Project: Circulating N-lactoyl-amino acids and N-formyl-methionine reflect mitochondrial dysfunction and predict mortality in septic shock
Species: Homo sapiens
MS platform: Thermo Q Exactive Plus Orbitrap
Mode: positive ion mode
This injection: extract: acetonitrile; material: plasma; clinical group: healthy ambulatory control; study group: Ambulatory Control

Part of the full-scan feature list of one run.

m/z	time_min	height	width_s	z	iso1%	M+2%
894.748	5.53	1.3e5	5	-	-	-
79.925	5.53	1.0e5	10	-	-	-
616.850	5.53	9.2e4	6	-	-	-
234.797	5.53	8.8e4	10	-	-	-
306.889	5.55	3.9e5	7	-	-	-
363.901	5.55	2.1e5	6	-	-	-
294.968	5.55	2.1e5	5	-	-	-
359.845	5.55	1.6e5	6	-	-	-
700.794	5.55	1.6e5	5	-	-	-
417.886	5.55	1.4e5	5	-	-	-
136.888	5.55	1.4e5	13	-	-	-
657.829	5.55	1.3e5	6	-	-	-
182.888	5.55	7.7e4	10	-	-	-
561.851	5.55	6.8e4	5	-	-	-
305.965	5.57	8.1e5	5	-	-	-
152.022	5.57	6.8e5	6	-	-	-
308.984	5.57	6.5e5	5	-	-	-
246.004	5.57	5.2e5	6	-	-	-
213.005	5.57	4.4e5	5	-	-	-
276.850	5.57	4.1e5	15	-	-	-
155.041	5.57	4.0e5	6	-	-	-
403.942	5.57	3.5e5	5	-	-	-
343.981	5.57	3.1e5	5	-	-	-
245.944	5.57	1.6e5	5	-	-	-
86.909	5.57	1.4e5	18	-	-	-
375.830	5.57	1.2e5	12	-	-	-
176.796	5.57	9.3e4	13	-	-	-
338.850	5.57	6.0e4	13	-	-	-
227.949	5.59	4.9e5	7	-	-	-
325.926	5.59	3.0e5	5	-	-	-
136.964	5.59	1.0e5	12	-	-	-
276.868	5.59	8.7e4	13	-	-	-
182.058	5.61	7.4e5	5	-	-	-
298.045	5.61	7.3e5	4	-	-	-
138.919	5.61	6.8e5	16	-	-	-
374.809	5.61	5.6e5	16	-	-	-
336.852	5.61	1.6e5	14	-	-	-
136.953	5.61	1.4e5	12	-	-	-
88.039	5.61	1.4e5	8	-	-	-
476.762	5.61	9.7e4	6	-	-	-
534.785	5.61	9.2e4	14	-	-	-
96.934	5.61	6.9e4	13	-	-	-
128.107	5.61	6.2e4	8	-	-	-
314.787	5.63	9.2e5	7	-	-	-
102.055	5.63	8.7e5	7	-	-	-
232.842	5.63	7.2e5	12	-	-	-
276.831	5.63	6.2e5	8	-	-	-
118.061	5.63	5.6e5	7	-	-	-
376.787	5.63	4.0e5	7	-	-	-
178.951	5.63	3.9e5	6	-	-	-
210.122	5.63	3.4e5	5	-	-	-
412.764	5.63	3.4e5	7	-	-	-
316.785	5.63	3.1e5	7	-	-	-
278.829	5.63	2.6e5	9	-	-	-
251.019	5.63	2.6e5	6	-	-	-
234.840	5.63	2.3e5	10	-	-	-
370.753	5.63	1.7e5	5	-	-	-
378.785	5.63	1.6e5	7	-	-	-
182.945	5.63	1.3e5	5	-	-	-
201.066	5.63	1.3e5	7	-	-	-
254.930	5.63	9.2e4	5	-	-	-
197.975	5.65	5.1e5	5	-	-	-
213.063	5.65	4.2e5	5	-	-	-
361.173	5.65	3.8e5	5	-	-	-
293.954	5.65	3.4e5	5	-	-	-
531.335	5.65	2.6e5	4	-	-	-
414.743	5.65	2.0e5	5	-	-	-
288.074	5.65	1.7e5	5	-	-	-
476.743	5.65	1.6e5	7	-	-	-
294.094	5.65	1.4e5	6	-	-	-
189.994	5.65	1.3e5	7	-	-	-
638.699	5.65	1.2e5	5	-	-	-
338.832	5.65	1.0e5	14	-	-	-
126.022	5.65	5.2e4	5	-	-	-
233.933	5.67	8.2e5	4	-	-	-
111.148	5.67	5.9e5	5	-	-	-
102.091	5.67	5.8e5	7	-	-	-
246.237	5.67	5.1e5	5	-	-	-
103.039	5.67	4.7e5	5	-	-	-
355.011	5.67	4.7e5	5	-	-	-
152.037	5.67	3.9e5	8	-	-	-
176.128	5.67	2.5e5	6	-	-	-
146.081	5.67	1.7e5	5	-	-	-
235.931	5.67	1.6e5	5	-	-	-
514.700	5.67	1.1e5	5	-	-	-
126.055	5.67	5.7e4	6	-	-	-
163.110	5.69	8.1e5	4	-	-	-
170.092	5.69	6.2e5	12	-	-	-
118.086	5.69	4.4e5	6	-	-	-
83.060	5.69	3.6e5	5	-	-	-
229.154	5.69	1.4e5	5	-	-	-
99.055	5.69	1.1e5	6	-	-	-
130.086	5.69	9.0e4	6	-	-	-
204.123	5.69	8.0e4	6	-	-	-
220.941	5.71	5.1e5	5	-	-	-
274.910	5.71	4.8e5	8	-	-	-
189.003	5.71	3.4e5	9	-	-	-
98.058	5.73	6.8e5	5	-	-	-
122.964	5.73	6.1e5	5	-	-	-
339.038	5.73	4.8e5	6	-	-	-
137.984	5.73	4.2e5	5	-	-	-
135.977	5.73	3.3e5	5	-	-	-
159.996	5.73	2.3e5	7	-	-	-
554.942	5.75	7.9e5	6	-	-	-
472.939	5.75	7.5e5	7	-	-	-
78.046	5.75	6.8e5	7	-	-	-
257.143	5.75	6.4e5	6	-	-	-
76.039	5.75	5.4e5	7	-	-	-
636.945	5.75	5.4e5	9	-	-	-
357.157	5.75	5.0e5	6	-	-	-
546.955	5.75	4.7e5	12	-	-	-
410.038	5.75	4.6e5	6	-	-	-
492.041	5.75	4.6e5	3	-	-	-
776.989	5.75	4.5e5	8	-	-	-
299.983	5.75	4.0e5	6	-	-	-
301.035	5.75	3.9e5	10	-	-	-
718.947	5.75	3.7e5	8	-	-	-
301.990	5.75	3.6e5	6	-	-	-
298.025	5.75	3.4e5	9	-	-	-
800.950	5.75	2.4e5	8	-	-	-
135.003	5.75	2.1e5	36	-	-	-
389.973	5.76	8.7e5	5	-	-	-
553.979	5.76	8.0e5	6	-	-	-
635.982	5.76	7.3e5	6	-	-	-
694.024	5.76	7.0e5	7	-	-	-
555.986	5.76	6.7e5	7	-	-	-
778.034	5.76	6.6e5	6	-	-	-
576.498	5.76	6.5e5	6	-	-	-
694.987	5.76	6.4e5	9	-	-	-
473.983	5.76	6.3e5	5	-	-	-
575.495	5.76	6.2e5	5	-	-	-
471.976	5.76	6.1e5	6	-	-	-
637.988	5.76	5.8e5	6	-	-	-
587.956	5.76	4.9e5	8	-	-	-
776.026	5.76	4.9e5	5	-	-	-
719.990	5.76	4.5e5	6	-	-	-
546.473	5.76	4.5e5	8	-	-	-
617.500	5.76	4.4e5	5	-	-	-
616.977	5.76	4.3e5	9	-	-	-
717.985	5.76	4.3e5	6	-	-	-
547.476	5.76	3.8e5	6	-	-	-
534.975	5.76	3.7e5	14	-	-	-
657.979	5.76	3.6e5	13	-	-	-
669.959	5.76	3.5e5	6	-	-	-
78.106	5.76	3.2e5	9	-	-	-
574.044	5.76	3.0e5	8	-	-	-
739.981	5.76	2.8e5	11	-	-	-
616.496	5.76	2.6e5	6	-	-	-
104.983	5.76	2.4e5	25	-	-	-
882.953	5.76	2.2e5	7	-	-	-
688.959	5.76	2.2e5	9	-	-	-
80.948	5.76	1.7e5	36	-	-	-
696.030	5.78	8.3e5	6	-	-	-
87.977	5.78	7.6e5	37	-	-	-
128.948	5.78	5.1e5	6	-	-	-
534.493	5.78	5.1e5	7	-	-	-
535.497	5.78	5.0e5	5	-	-	-
244.954	5.78	4.8e5	11	-	-	-
657.498	5.78	3.8e5	5	-	-	-
272.006	5.78	3.6e5	16	-	-	-
698.980	5.78	3.6e5	8	-	-	-
104.979	5.78	3.1e5	9	-	-	-
588.479	5.78	2.8e5	7	-	-	-
739.500	5.78	2.5e5	6	-	-	-
858.992	5.78	2.5e5	5	-	-	-
710.479	5.78	2.3e5	5	-	-	-
123.003	5.78	2.0e5	18	-	-	-
582.994	5.80	7.2e5	13	-	-	-
575.976	5.80	4.6e5	8	-	-	-
860.036	5.80	4.0e5	5	-	-	-
87.218	5.80	3.4e5	9	-	-	-
674.956	5.80	3.1e5	5	-	-	-
93.667	5.80	3.0e5	6	-	-	-
868.987	5.80	3.0e5	6	-	-	-
792.964	5.80	2.9e5	9	-	-	-
87.749	5.80	2.3e5	22	-	-	-
246.951	5.80	1.8e5	11	-	-	-
106.971	5.80	1.7e5	7	-	-	-
172.980	5.82	9.0e5	36	-	-	-
228.022	5.82	8.7e5	22	-	-	-
896.002	5.82	8.7e5	8	1	38	-
744.477	5.82	8.6e5	9	2	50	-
937.003	5.82	7.7e5	8	-	-	-
802.019	5.82	7.2e5	10	2	50	-
785.479	5.82	6.3e5	17	-	-	-
638.011	5.82	6.3e5	7	2	47	-
84.556	5.82	5.5e5	10	-	-	-
867.481	5.82	4.8e5	10	-	-	-
679.515	5.82	4.5e5	10	-	-	-
896.502	5.82	4.3e5	8	2	77	-
949.485	5.82	4.2e5	8	2	158	-
664.998	5.82	4.0e5	11	-	-	-
843.520	5.82	3.8e5	7	-	-	-
761.517	5.82	3.7e5	8	-	-	-
920.464	5.82	3.6e5	18	-	-	-
517.990	5.82	3.4e5	18	-	-	-
710.961	5.82	3.3e5	7	-	-	-
786.985	5.82	3.1e5	21	-	-	-
966.024	5.82	3.0e5	6	-	-	-
745.623	5.82	2.0e5	34	-	-	-
500.991	5.84	6.8e5	20	-	-	-
826.480	5.84	6.6e5	8	2	57	-
884.022	5.84	5.6e5	7	2	63	-
855.502	5.84	5.4e5	13	-	-	-
580.972	5.84	5.0e5	11	-	-	-
978.004	5.84	5.0e5	8	2	78	-
78.107	5.84	4.4e5	16	-	-	-
274.975	5.84	3.7e5	7	-	-	-
524.952	5.84	3.5e5	17	-	-	-
937.503	5.84	3.4e5	11	-	-	-
486.488	5.84	3.2e5	9	-	-	-
961.465	5.84	3.0e5	7	-	-	-
747.000	5.84	2.8e5	13	-	-	-
365.105	5.84	2.7e5	5	-	-	-
108.249	5.84	1.9e5	17	-	-	-
75.556	5.84	1.7e5	5	-	-	-
989.985	5.86	5.8e5	9	-	-	-
105.005	5.86	5.3e5	23	-	-	-
908.483	5.86	5.0e5	13	-	-	-
538.946	5.86	2.0e5	10	-	-	-
654.966	5.86	1.9e5	6	-	-	-
229.155	5.88	4.9e5	7	-	-	-
186.911	5.88	3.0e5	34	-	-	-
797.960	5.88	2.1e5	7	-	-	-
652.015	5.90	8.3e5	6	-	-	-
605.100	5.90	8.1e5	5	-	-	-
789.022	5.90	7.9e5	6	-	-	-
540.991	5.90	7.8e5	6	-	-	-
523.097	5.90	7.7e5	6	-	-	-
871.024	5.90	7.7e5	6	-	-	-
459.031	5.90	7.4e5	6	-	-	-
687.103	5.90	7.3e5	3	-	-	-
253.015	5.90	6.9e5	5	-	-	-
207.014	5.90	6.6e5	7	-	-	-
377.028	5.90	6.2e5	7	-	-	-
541.033	5.90	6.0e5	6	-	-	-
704.998	5.90	5.7e5	5	-	-	-
552.972	5.90	5.7e5	5	-	-	-
622.996	5.90	5.7e5	6	-	-	-
603.034	5.90	5.5e5	5	-	-	-
734.018	5.90	5.5e5	6	-	-	-
359.091	5.90	5.4e5	5	-	-	-
929.067	5.90	5.2e5	6	-	-	-
104.980	5.90	5.1e5	6	-	-	-
499.989	5.90	5.1e5	6	-	-	-
745.999	5.90	5.0e5	6	-	-	-
716.976	5.90	5.0e5	5	-	-	-
663.995	5.90	4.9e5	6	2	53	-
693.017	5.90	4.9e5	6	-	-	-
593.972	5.90	4.9e5	8	-	-	-
775.019	5.90	4.8e5	8	-	-	-
634.974	5.90	4.7e5	6	-	-	-
371.020	5.90	4.5e5	5	-	-	-
268.948	5.90	3.9e5	20	-	-	-
123.053	5.90	3.9e5	3	-	-	-
921.983	5.90	3.1e5	5	-	-	-
570.512	5.90	3.1e5	6	-	-	-
101.071	5.90	3.0e5	5	-	-	-
566.974	5.90	2.9e5	5	-	-	-
488.009	5.90	2.6e5	8	-	-	-
192.037	5.90	2.5e5	5	-	-	-
186.966	5.90	2.4e5	23	-	-	-
105.004	5.92	4.5e5	7	-	-	-
400.989	5.92	3.7e5	6	-	-	-
269.046	5.92	3.3e5	16	-	-	-
633.954	5.92	2.2e5	10	-	-	-
75.444	5.96	4.8e5	5	-	-	-
528.052	5.96	3.6e5	8	-	-	-
606.955	5.96	2.5e5	22	-	-	-
434.984	5.96	2.1e5	28	-	-	-
282.043	5.98	9.0e5	10	-	-	-
364.047	5.98	8.7e5	8	-	-	-
270.977	5.98	8.4e5	36	-	-	-
399.033	5.98	8.4e5	7	-	-	-
128.948	5.98	7.9e5	20	-	-	-
478.026	5.98	7.1e5	7	-	-	-
481.035	5.98	6.8e5	7	-	-	-
253.999	5.98	6.6e5	7	-	-	-
563.038	5.98	4.9e5	7	-	-	-
419.983	5.98	4.6e5	7	-	-	-
110.071	5.98	4.5e5	9	-	-	-
446.049	5.98	3.8e5	11	-	-	-
645.040	5.98	3.8e5	6	-	-	-
610.055	5.98	3.2e5	8	-	-	-
642.031	5.98	3.0e5	6	-	-	-
304.026	5.98	2.3e5	10	-	-	-
727.044	5.98	2.3e5	7	-	-	-
269.986	5.98	1.8e5	8	-	-	-
83.060	5.98	1.8e5	7	-	-	-
396.022	5.99	8.0e5	6	-	-	-
106.050	5.99	8.0e5	7	-	-	-
128.959	5.99	7.9e5	8	-	-	-
257.009	5.99	6.8e5	7	-	-	-
340.991	5.99	6.4e5	7	-	-	-
337.981	5.99	6.2e5	7	-	-	-
422.994	5.99	5.1e5	7	-	-	-
560.028	5.99	5.0e5	7	-	-	-
505.036	5.99	4.8e5	5	-	-	-
586.999	5.99	3.8e5	6	-	-	-
587.039	5.99	3.6e5	7	-	-	-
583.991	5.99	3.1e5	3	-	-	-
862.422	5.99	2.5e5	18	-	-	-
255.978	5.99	1.9e5	5	-	-	-
268.848	5.99	1.9e5	6	-	-	-
78.956	5.99	1.7e5	7	-	-	-
259.027	6.01	9.1e5	7	-	-	-
341.031	6.01	8.6e5	7	-	-	-
423.033	6.01	4.7e5	6	-	-	-
140.068	6.01	4.0e5	20	-	-	-
128.946	6.01	3.1e5	25	-	-	-
281.009	6.01	2.7e5	7	-	-	-
168.099	6.03	8.6e5	6	-	-	-
147.022	6.03	6.8e5	36	-	-	-
250.102	6.03	6.3e5	6	-	-	-
104.977	6.03	3.8e5	13	-	-	-
633.954	6.03	2.4e5	16	-	-	-
756.959	6.03	2.4e5	17	-	-	-
129.002	6.03	1.9e5	21	-	-	-
136.022	6.03	1.2e5	7	-	-	-
239.064	6.05	7.1e5	5	-	-	-
283.027	6.05	5.7e5	6	-	-	-
365.030	6.05	2.7e5	5	-	-	-
542.927	6.09	3.7e5	20	-	-	-
169.980	6.09	2.8e5	21	-	-	-
378.921	6.09	2.4e5	18	-	-	-
721.876	6.09	1.8e5	5	-	-	-
102.055	6.09	1.4e5	10	-	-	-
192.024	6.11	8.1e5	6	-	-	-
214.006	6.11	6.5e5	6	-	-	-
466.076	6.11	6.3e5	6	-	-	-
148.060	6.11	4.5e5	5	-	-	-
296.009	6.11	3.2e5	5	-	-	-
774.857	6.11	2.7e5	15	-	-	-
463.886	6.11	2.4e5	16	-	-	-
680.874	6.11	2.0e5	9	-	-	-
408.034	6.11	1.9e5	5	-	-	-
74.060	6.11	1.7e5	9	-	-	-
668.893	6.13	9.1e5	21	-	-	-
533.909	6.13	8.3e5	15	-	-	-
615.912	6.13	7.9e5	20	-	-	-
274.910	6.13	7.1e5	10	-	-	-
548.079	6.13	5.5e5	7	-	-	-
602.922	6.13	5.2e5	22	-	-	-
504.888	6.13	5.0e5	10	-	-	-
791.898	6.13	4.6e5	10	-	-	-
630.081	6.13	4.5e5	6	-	-	-
451.905	6.13	3.8e5	11	-	-	-
545.889	6.13	3.2e5	18	-	-	-
439.925	6.13	3.0e5	17	-	-	-
226.976	6.13	2.9e5	16	-	-	-
698.416	6.13	2.9e5	20	-	-	-
856.860	6.13	2.9e5	11	-	-	-
152.079	6.13	2.8e5	6	-	-	-
766.927	6.13	2.8e5	21	-	-	-
318.900	6.13	2.8e5	7	-	-	-
400.903	6.13	2.5e5	20	-	-	-
598.871	6.13	2.4e5	7	-	-	-
938.862	6.13	2.1e5	9	-	-	-
296.918	6.13	2.0e5	10	-	-	-
926.883	6.13	2.0e5	18	-	-	-
944.424	6.13	1.9e5	20	-	-	-
178.009	6.13	1.6e5	9	-	-	-
116.071	6.13	1.2e5	6	-	-	-
738.916	6.15	8.2e5	21	-	-	-
551.451	6.15	6.8e5	18	-	-	-
228.992	6.15	6.4e5	24	-	-	-
914.902	6.15	5.4e5	20	-	-	-
251.983	6.15	4.4e5	14	-	-	-
955.904	6.15	4.3e5	9	-	-	-
604.433	6.15	4.2e5	11	-	-	-
105.006	6.15	4.1e5	30	-	-	-
810.916	6.15	3.7e5	24	-	-	-
624.929	6.15	3.4e5	9	-	-	-
821.419	6.15	3.1e5	22	-	-	-
269.142	6.15	2.5e5	7	-	-	-
739.417	6.15	2.5e5	21	-	-	-
482.906	6.15	2.5e5	21	-	-	-
481.915	6.15	2.2e5	12	-	-	-
520.944	6.15	2.1e5	17	-	-	-
648.890	6.15	1.7e5	21	-	-	-
815.857	6.15	1.6e5	8	-	-	-
531.962	6.15	9.5e4	10	-	-	-
656.913	6.17	9.0e5	17	-	-	-
750.896	6.17	8.9e5	21	-	-	-
674.455	6.17	8.4e5	11	-	-	-
492.907	6.17	7.7e5	17	-	-	-
861.921	6.17	6.4e5	15	-	-	-
646.912	6.17	5.9e5	21	-	-	-
709.894	6.17	5.1e5	13	-	-	-
873.901	6.17	4.3e5	20	-	-	-
522.429	6.17	4.3e5	8	-	-	-
278.943	6.17	4.2e5	15	-	-	-
645.434	6.17	4.1e5	11	-	-	-
268.970	6.17	4.0e5	13	-	-	-
850.441	6.17	3.8e5	10	-	-	-
294.938	6.17	3.7e5	13	-	-	-
564.909	6.17	3.5e5	20	-	-	-
996.904	6.17	2.9e5	18	-	-	-
657.414	6.17	2.9e5	14	-	-	-
844.880	6.17	2.4e5	21	-	-	-
